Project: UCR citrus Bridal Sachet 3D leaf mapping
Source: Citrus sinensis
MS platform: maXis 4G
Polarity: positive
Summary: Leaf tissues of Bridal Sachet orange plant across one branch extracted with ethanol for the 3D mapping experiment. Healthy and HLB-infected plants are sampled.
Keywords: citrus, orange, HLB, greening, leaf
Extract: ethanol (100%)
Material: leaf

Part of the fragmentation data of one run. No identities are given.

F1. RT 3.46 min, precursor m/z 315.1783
mass <- c(125.991, 179.016, 188.904, 204.935, 238.921, 267.107, 268.941, 289.081, 303.920, 311.956, 315.180)
intensity <- c(7, 9, 10, 9, 8, 10, 8, 8, 8, 19, 100)

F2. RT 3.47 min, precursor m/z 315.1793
mass <- c(124.973, 149.058, 149.917, 167.035, 189.082, 191.069, 211.039, 219.025, 238.979, 246.990, 247.036, 247.127, 248.947, 272.021, 276.122, 279.038, 286.100, 293.059, 303.028, 307.998, 315.177)
intensity <- c(14, 17, 8, 13, 9, 7, 8, 7, 5, 10, 10, 8, 9, 5, 9, 12, 7, 7, 12, 9, 100)

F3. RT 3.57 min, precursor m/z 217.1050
mass <- c(140.950, 149.003, 159.971, 177.000, 181.007, 181.078, 194.106, 217.102)
intensity <- c(12, 7, 9, 13, 16, 18, 11, 100)

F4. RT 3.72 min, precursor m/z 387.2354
mass <- c(93.070, 179.069, 194.965, 256.989, 273.046, 320.949, 349.112, 352.363, 359.096, 383.166, 387.237)
intensity <- c(5, 4, 3, 3, 3, 2, 3, 3, 2, 3, 100)

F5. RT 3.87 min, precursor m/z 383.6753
mass <- c(109.027, 153.012, 235.135, 252.192, 266.903, 270.093, 289.259, 293.059, 298.156, 307.857, 308.980, 312.890, 313.136, 323.125, 325.167, 348.099, 354.668, 361.698, 363.080, 368.669, 370.165, 370.676, 374.671, 383.675)
intensity <- c(2, 4, 6, 6, 5, 8, 5, 4, 6, 5, 6, 3, 3, 5, 7, 5, 5, 5, 4, 3, 5, 6, 11, 100)

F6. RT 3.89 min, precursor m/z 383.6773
mass <- c(115.017, 170.051, 190.968, 202.065, 207.106, 214.059, 215.077, 229.047, 233.084, 234.127, 259.101, 271.133, 286.067, 286.200, 302.112, 304.129, 318.983, 326.166, 340.167, 340.666, 349.655, 350.240, 355.679, 368.675, 369.168, 374.674, 375.168, 383.675)
intensity <- c(9, 10, 17, 8, 9, 6, 7, 13, 9, 12, 11, 9, 7, 12, 11, 6, 13, 9, 10, 8, 8, 10, 9, 20, 6, 36, 14, 100)

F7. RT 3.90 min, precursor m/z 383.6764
mass <- c(128.067, 193.984, 206.975, 207.103, 210.108, 256.956, 266.949, 273.152, 274.064, 293.026, 293.172, 295.059, 303.148, 309.156, 322.088, 333.997, 339.075, 355.172, 360.170, 360.989, 361.312, 371.181, 374.032, 374.671, 375.169, 375.759, 375.908, 383.677)
intensity <- c(6, 7, 8, 8, 9, 8, 11, 10, 8, 6, 10, 6, 9, 8, 6, 6, 7, 6, 10, 7, 6, 9, 6, 8, 10, 7, 6, 100)

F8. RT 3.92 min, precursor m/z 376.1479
mass <- c(93.067, 130.065, 130.110, 152.025, 164.063, 183.094, 199.081, 203.030, 211.031, 228.059, 241.024, 260.889, 268.955, 272.060, 274.912, 288.131, 305.097, 318.004, 318.197, 326.031, 336.978, 346.006, 358.156, 373.225, 376.149)
intensity <- c(4, 7, 12, 7, 5, 8, 10, 6, 7, 10, 7, 7, 8, 8, 7, 7, 13, 9, 4, 12, 9, 7, 8, 8, 100)

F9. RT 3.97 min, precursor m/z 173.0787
mass <- c(75.010, 133.923, 149.015, 149.945, 150.013, 173.080)
intensity <- c(15, 5, 10, 10, 16, 100)

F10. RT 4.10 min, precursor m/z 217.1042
mass <- c(146.964, 150.954, 170.968, 175.976, 176.989, 184.013, 184.130, 192.977, 194.961, 195.016, 215.124, 217.105)
intensity <- c(9, 10, 22, 9, 8, 8, 13, 8, 10, 10, 8, 100)

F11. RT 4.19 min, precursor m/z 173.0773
mass <- c(132.003, 146.055, 149.943, 150.008, 173.078)
intensity <- c(10, 10, 10, 14, 100)

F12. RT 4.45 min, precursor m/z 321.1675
mass <- c(131.106, 162.996, 174.899, 201.973, 219.058, 220.049, 249.954, 252.916, 255.004, 260.968, 262.986, 264.936, 268.996, 277.058, 321.170)
intensity <- c(13, 12, 11, 15, 13, 7, 12, 11, 11, 6, 10, 8, 11, 15, 100)

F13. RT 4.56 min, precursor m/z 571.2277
mass <- c(85.027, 117.069, 118.996, 127.039, 128.047, 145.052, 147.055, 159.116, 160.115, 167.025, 177.120, 218.935, 317.949, 323.175, 324.178, 330.947, 335.136, 338.917, 339.974, 397.466, 426.894, 526.496, 526.544, 526.716, 528.210, 547.503, 568.312, 571.232)
intensity <- c(4, 3, 3, 8, 4, 3, 6, 24, 6, 3, 7, 3, 4, 28, 3, 4, 4, 3, 3, 3, 4, 6, 4, 7, 4, 3, 4, 100)

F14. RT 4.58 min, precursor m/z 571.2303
mass <- c(109.034, 115.056, 131.090, 147.058, 147.116, 159.117, 160.087, 177.130, 183.116, 200.113, 211.109, 264.036, 285.136, 305.169, 306.167, 323.177, 324.176, 341.879, 363.163, 389.144, 447.925, 454.911, 508.979, 526.504, 526.709, 527.575, 535.497, 571.228)
intensity <- c(4, 5, 4, 5, 4, 42, 4, 8, 4, 4, 4, 3, 4, 7, 7, 31, 11, 4, 4, 5, 4, 4, 3, 26, 5, 4, 5, 100)

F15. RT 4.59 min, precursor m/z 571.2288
mass <- c(133.104, 147.063, 147.118, 159.122, 166.023, 213.039, 306.161, 321.718, 322.376, 323.173, 395.484, 404.011, 418.900, 432.477, 450.934, 459.654, 469.013, 492.849, 512.991, 524.989, 526.512, 527.008, 528.991, 537.987, 559.549, 568.892, 569.300, 571.236)
intensity <- c(6, 9, 8, 7, 5, 6, 7, 9, 9, 18, 7, 8, 9, 6, 6, 9, 6, 6, 8, 6, 26, 6, 6, 10, 7, 9, 20, 100)

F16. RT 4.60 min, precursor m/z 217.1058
mass <- c(149.014, 169.032, 171.048, 174.082, 179.932, 189.995, 192.024, 195.015, 199.129, 217.103)
intensity <- c(11, 14, 12, 14, 5, 14, 16, 23, 10, 100)

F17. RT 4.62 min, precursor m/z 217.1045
mass <- c(103.025, 131.001, 169.089, 195.015, 197.999, 202.090, 217.103)
intensity <- c(12, 17, 12, 9, 5, 13, 100)

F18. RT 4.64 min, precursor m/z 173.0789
mass <- c(129.978, 131.947, 132.007, 140.946, 149.938, 151.932, 173.079)
intensity <- c(14, 12, 9, 9, 8, 9, 100)

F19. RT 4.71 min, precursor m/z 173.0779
mass <- c(108.990, 112.023, 116.041, 127.032, 132.003, 149.969, 150.015, 157.084, 173.079)
intensity <- c(7, 11, 6, 11, 4, 6, 18, 8, 100)

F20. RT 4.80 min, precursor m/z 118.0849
mass <- c(83.800, 106.942, 118.087)
intensity <- c(6, 13, 100)

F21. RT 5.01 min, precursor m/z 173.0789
mass <- c(84.954, 115.030, 130.998, 138.027, 144.000, 149.998, 159.068, 162.954, 173.079)
intensity <- c(15, 10, 10, 12, 12, 9, 14, 13, 100)

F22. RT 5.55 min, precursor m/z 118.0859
mass <- c(118.087)
intensity <- c(100)

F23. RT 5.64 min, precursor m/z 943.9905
mass <- c(185.029, 242.903, 354.801, 384.819, 417.109, 452.804, 467.554, 516.237, 577.830, 578.812, 580.941, 625.156, 630.809, 665.863, 694.001, 702.848, 741.191, 750.030, 759.670, 767.115, 806.732, 810.779, 813.689, 815.083, 818.747, 820.270, 821.663, 943.980)
intensity <- c(9, 17, 9, 10, 8, 13, 18, 8, 9, 10, 8, 12, 11, 9, 10, 8, 12, 12, 9, 8, 10, 9, 15, 13, 11, 12, 9, 100)

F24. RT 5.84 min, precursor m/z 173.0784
mass <- c(135.029, 146.020, 149.013, 150.013, 151.004, 173.082)
intensity <- c(12, 8, 15, 23, 7, 100)

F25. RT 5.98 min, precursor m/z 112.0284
mass <- c(84.015, 93.021, 94.026, 97.010, 98.987, 99.018, 105.902, 112.028)
intensity <- c(13, 83, 11, 27, 10, 14, 6, 100)

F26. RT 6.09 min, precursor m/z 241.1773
mass <- c(81.032, 98.973, 139.075, 142.058, 153.084, 183.132, 199.078, 215.037, 216.025, 230.962)
intensity <- c(100, 6, 24, 6, 14, 12, 6, 14, 10, 5)

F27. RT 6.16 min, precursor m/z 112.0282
mass <- c(75.041, 88.023, 88.999, 93.021, 95.084, 99.022, 106.015, 106.026, 112.029)
intensity <- c(16, 24, 17, 85, 11, 55, 20, 23, 100)

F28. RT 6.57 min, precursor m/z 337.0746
mass <- c(167.042, 185.050, 215.015, 217.866, 225.049, 239.043, 260.967, 273.191, 281.010, 285.066, 290.973, 294.964, 302.892, 303.102, 331.134, 337.075)
intensity <- c(6, 3, 4, 5, 3, 6, 7, 5, 5, 6, 6, 5, 4, 4, 5, 100)

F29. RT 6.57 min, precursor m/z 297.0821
mass <- c(132.991, 149.123, 167.022, 181.039, 205.019, 225.045, 243.164, 266.992, 272.983, 273.025, 283.035, 284.000, 284.030, 297.081)
intensity <- c(24, 15, 18, 28, 11, 48, 17, 17, 27, 17, 100, 17, 37, 41)

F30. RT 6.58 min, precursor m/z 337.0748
mass <- c(149.015, 215.097, 225.062, 226.047, 241.026, 251.894, 263.003, 270.903, 281.021, 298.032, 335.223, 337.074)
intensity <- c(8, 8, 14, 4, 8, 7, 11, 7, 6, 13, 9, 100)

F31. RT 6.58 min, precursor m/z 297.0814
mass <- c(131.000, 154.003, 165.167, 177.028, 195.015, 196.970, 198.981, 202.961, 213.001, 215.972, 222.946, 225.032, 225.048, 229.010, 243.078, 265.024, 266.999, 269.114, 273.127, 281.045, 282.051, 285.034, 286.020)
intensity <- c(21, 15, 17, 23, 30, 12, 27, 21, 12, 30, 17, 19, 20, 21, 25, 27, 100, 33, 25, 15, 19, 11, 23)

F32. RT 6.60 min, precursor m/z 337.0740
mass <- c(149.019, 169.008, 207.016, 220.971, 225.031, 233.988, 235.083, 245.965, 246.923, 247.051, 251.070, 254.062, 258.947, 260.901, 263.007, 269.979, 270.857, 274.179, 291.186, 302.928, 310.966, 312.030, 323.140, 337.076)
intensity <- c(10, 6, 10, 5, 11, 7, 9, 4, 7, 6, 12, 7, 6, 6, 11, 7, 6, 13, 9, 6, 7, 11, 5, 100)

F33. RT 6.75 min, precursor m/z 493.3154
mass <- c(99.056, 177.113, 188.102, 233.072, 243.156, 297.094, 317.152, 326.937, 332.938, 352.954, 362.897, 376.947, 387.221, 388.924, 390.848, 399.944, 401.834, 409.464, 425.493, 431.114, 449.284, 452.100, 453.326, 455.218, 469.895, 473.338, 474.680, 493.316)
intensity <- c(7, 8, 7, 9, 6, 10, 8, 8, 6, 11, 7, 7, 8, 8, 7, 8, 7, 9, 7, 6, 7, 8, 6, 6, 7, 11, 8, 100)

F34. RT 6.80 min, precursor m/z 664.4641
mass <- c(107.066, 134.091, 141.057, 149.091, 277.215, 278.214, 298.862, 303.236, 351.962, 365.273, 378.029, 396.893, 483.074, 483.899, 497.985, 505.783, 520.142, 547.938, 551.305, 572.378, 602.133, 628.851, 647.213, 647.423, 647.459, 648.530, 662.190, 664.474)
intensity <- c(17, 16, 18, 15, 21, 25, 15, 15, 16, 15, 16, 15, 31, 19, 16, 23, 17, 17, 16, 16, 31, 15, 16, 19, 37, 16, 17, 100)

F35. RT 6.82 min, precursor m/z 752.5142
mass <- c(89.059, 106.947, 115.036, 150.095, 159.120, 203.055, 221.137, 233.192, 271.153, 277.224, 292.817, 301.155, 316.879, 353.211, 381.903, 387.247, 422.781, 430.916, 485.872, 486.271, 523.961, 642.310, 667.967, 735.456, 736.433, 736.486, 739.511, 752.509)
intensity <- c(14, 12, 10, 9, 14, 11, 12, 10, 12, 12, 9, 12, 12, 10, 12, 10, 10, 10, 12, 10, 10, 10, 10, 15, 10, 16, 12, 100)

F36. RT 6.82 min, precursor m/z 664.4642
mass <- c(89.060, 115.056, 133.072, 139.075, 148.083, 175.094, 265.159, 277.219, 328.908, 336.169, 402.851, 411.775, 415.014, 416.997, 465.052, 465.902, 486.884, 509.268, 525.820, 571.119, 571.449, 581.309, 603.240, 633.265, 654.681, 661.358, 662.477, 664.469)
intensity <- c(22, 16, 8, 10, 9, 10, 9, 14, 10, 13, 11, 10, 9, 7, 13, 14, 8, 9, 8, 9, 12, 16, 12, 10, 7, 9, 15, 100)

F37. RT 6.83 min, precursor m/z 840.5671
mass <- c(87.048, 89.053, 133.087, 134.095, 149.100, 155.075, 177.114, 177.129, 260.216, 306.913, 348.819, 349.978, 389.024, 391.199, 464.778, 479.245, 486.811, 532.240, 542.389, 658.806, 672.510, 673.434, 681.805, 725.847, 729.060, 731.874, 824.536, 840.563)
intensity <- c(16, 8, 15, 12, 18, 9, 11, 9, 9, 10, 7, 10, 9, 9, 11, 7, 10, 7, 12, 8, 11, 11, 8, 8, 9, 9, 19, 100)

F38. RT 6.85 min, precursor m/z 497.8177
mass <- c(89.059, 102.066, 133.085, 155.099, 166.090, 177.115, 188.102, 199.126, 210.117, 221.115, 222.147, 232.131, 241.134, 254.146, 259.208, 303.236, 315.216, 327.209, 345.743, 348.228, 349.236, 370.240, 371.222, 393.212, 481.259, 487.333, 489.305, 495.259)
intensity <- c(61, 17, 100, 18, 22, 75, 28, 26, 25, 28, 21, 38, 27, 61, 20, 18, 22, 18, 20, 21, 20, 30, 17, 28, 21, 18, 54, 20)

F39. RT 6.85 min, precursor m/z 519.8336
mass <- c(89.060, 133.084, 166.094, 175.117, 177.112, 188.100, 199.125, 207.048, 208.130, 221.143, 232.127, 243.147, 254.145, 276.158, 326.213, 348.718, 349.185, 356.963, 393.214, 437.246, 459.277, 481.276, 487.008, 507.486, 508.845, 511.327, 511.812, 519.839)
intensity <- c(52, 100, 17, 16, 38, 24, 19, 15, 15, 19, 26, 25, 40, 27, 35, 29, 54, 16, 16, 38, 30, 22, 15, 25, 23, 17, 35, 15)

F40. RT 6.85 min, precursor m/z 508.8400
mass <- c(85.071, 89.059, 90.063, 124.085, 133.086, 166.097, 191.114, 221.143, 226.872, 265.161, 300.223, 308.073, 315.217, 326.708, 327.204, 337.225, 337.726, 348.232, 349.185, 359.746, 393.206, 399.882, 411.439, 415.237, 437.215, 459.287, 481.264, 507.008)
intensity <- c(14, 84, 15, 17, 100, 24, 20, 16, 16, 28, 19, 16, 15, 14, 14, 20, 17, 13, 27, 17, 21, 14, 15, 14, 14, 18, 26, 14)

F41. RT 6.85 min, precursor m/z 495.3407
mass <- c(89.058, 90.061, 111.046, 133.085, 144.072, 177.113, 191.103, 197.031, 199.125, 221.137, 252.167, 258.108, 265.163, 271.987, 276.154, 326.063, 327.190, 337.221, 345.746, 433.280, 437.229, 451.230, 481.250, 486.834, 487.309, 489.313, 493.313, 495.341)
intensity <- c(21, 14, 11, 14, 10, 47, 10, 11, 13, 15, 15, 10, 16, 12, 15, 10, 12, 15, 11, 15, 16, 10, 12, 13, 18, 20, 100, 12)

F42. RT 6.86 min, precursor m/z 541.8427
mass <- c(87.045, 89.062, 133.086, 146.094, 147.076, 177.111, 199.125, 210.116, 219.122, 221.137, 232.127, 243.153, 254.142, 265.163, 276.154, 298.168, 324.225, 348.222, 349.191, 393.212, 475.291, 477.264, 481.255, 498.491, 525.293, 530.826, 533.336, 533.835)
intensity <- c(34, 51, 78, 27, 27, 100, 36, 30, 30, 50, 59, 22, 75, 30, 58, 46, 23, 43, 23, 34, 25, 44, 24, 27, 45, 28, 56, 77)

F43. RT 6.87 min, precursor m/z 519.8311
mass <- c(89.061, 133.087, 134.093, 146.098, 155.093, 175.096, 177.110, 210.116, 221.145, 230.155, 232.129, 276.153, 282.180, 287.157, 299.163, 326.207, 327.200, 335.183, 337.227, 394.210, 421.029, 437.231, 444.764, 459.273, 481.263, 508.834, 511.315, 511.813)
intensity <- c(70, 100, 38, 23, 32, 44, 99, 36, 43, 34, 68, 39, 23, 25, 24, 32, 56, 23, 33, 28, 24, 25, 24, 44, 51, 32, 61, 67)

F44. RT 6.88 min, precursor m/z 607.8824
mass <- c(89.061, 117.094, 133.086, 144.076, 177.113, 188.103, 210.121, 221.137, 238.134, 243.125, 243.150, 276.150, 285.150, 298.168, 345.746, 353.217, 437.231, 481.275, 503.321, 549.886, 569.316, 596.903, 597.383, 599.365, 599.884, 605.394, 605.907, 607.888)
intensity <- c(34, 13, 56, 19, 50, 38, 23, 50, 11, 11, 16, 30, 12, 32, 14, 17, 18, 14, 15, 12, 16, 29, 16, 43, 15, 15, 23, 100)

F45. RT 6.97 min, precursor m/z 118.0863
mass <- c(96.530, 118.086)
intensity <- c(16, 100)

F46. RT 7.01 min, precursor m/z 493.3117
mass <- c(93.067, 115.065, 161.124, 221.143, 275.153, 282.931, 291.028, 299.006, 305.149, 310.939, 339.834, 345.084, 354.874, 358.749, 360.013, 362.995, 373.946, 398.801, 405.253, 410.386, 420.803, 467.001, 475.317, 490.345, 491.304, 491.501, 491.787, 493.309)
intensity <- c(9, 8, 12, 19, 8, 9, 12, 9, 16, 8, 9, 9, 9, 10, 11, 8, 12, 12, 17, 14, 9, 12, 10, 9, 9, 9, 10, 100)

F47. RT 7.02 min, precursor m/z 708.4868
mass <- c(89.049, 115.028, 133.083, 163.113, 175.131, 177.113, 178.130, 190.105, 228.156, 277.222, 278.211, 288.910, 313.137, 316.868, 321.237, 376.052, 389.327, 478.818, 523.144, 536.228, 538.810, 540.749, 570.979, 579.980, 597.814, 639.127, 691.457, 708.497)
intensity <- c(9, 8, 21, 14, 9, 9, 9, 8, 15, 17, 8, 10, 10, 13, 10, 17, 16, 10, 13, 10, 8, 9, 12, 9, 19, 9, 13, 100)

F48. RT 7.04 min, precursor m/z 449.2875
mass <- c(81.040, 175.095, 233.189, 253.024, 261.901, 278.222, 284.938, 332.936, 336.953, 338.997, 347.135, 347.428, 397.001, 431.812, 447.280, 449.287)
intensity <- c(6, 6, 8, 7, 7, 6, 4, 7, 6, 5, 5, 6, 5, 9, 14, 100)

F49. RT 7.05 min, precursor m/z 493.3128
mass <- c(89.060, 127.033, 155.061, 158.973, 171.064, 175.036, 177.051, 179.050, 188.105, 212.047, 233.010, 267.087, 275.893, 309.967, 310.168, 332.989, 337.818, 377.019, 380.829, 388.383, 404.745, 443.448, 470.504, 473.281, 474.957, 486.818, 490.266, 493.313)
intensity <- c(10, 6, 4, 8, 6, 7, 7, 5, 7, 7, 7, 6, 7, 5, 7, 7, 6, 10, 7, 7, 5, 9, 6, 10, 6, 8, 5, 100)

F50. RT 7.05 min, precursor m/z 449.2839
mass <- c(80.054, 190.957, 205.000, 240.094, 281.160, 286.905, 287.975, 296.907, 300.973, 337.159, 360.905, 403.085, 424.946, 444.264, 447.270, 449.288)
intensity <- c(10, 6, 7, 13, 10, 9, 6, 8, 5, 6, 6, 10, 6, 4, 6, 100)

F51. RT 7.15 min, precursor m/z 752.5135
mass <- c(90.068, 102.097, 119.088, 131.012, 133.097, 150.069, 193.123, 209.121, 237.139, 277.217, 308.841, 380.821, 389.829, 466.816, 482.836, 505.831, 510.038, 510.763, 513.010, 535.973, 588.211, 588.695, 610.891, 619.770, 637.808, 660.802, 735.486, 752.523)
intensity <- c(17, 14, 21, 14, 14, 23, 9, 12, 14, 38, 10, 11, 11, 11, 10, 11, 12, 10, 12, 12, 10, 11, 10, 10, 10, 11, 17, 100)
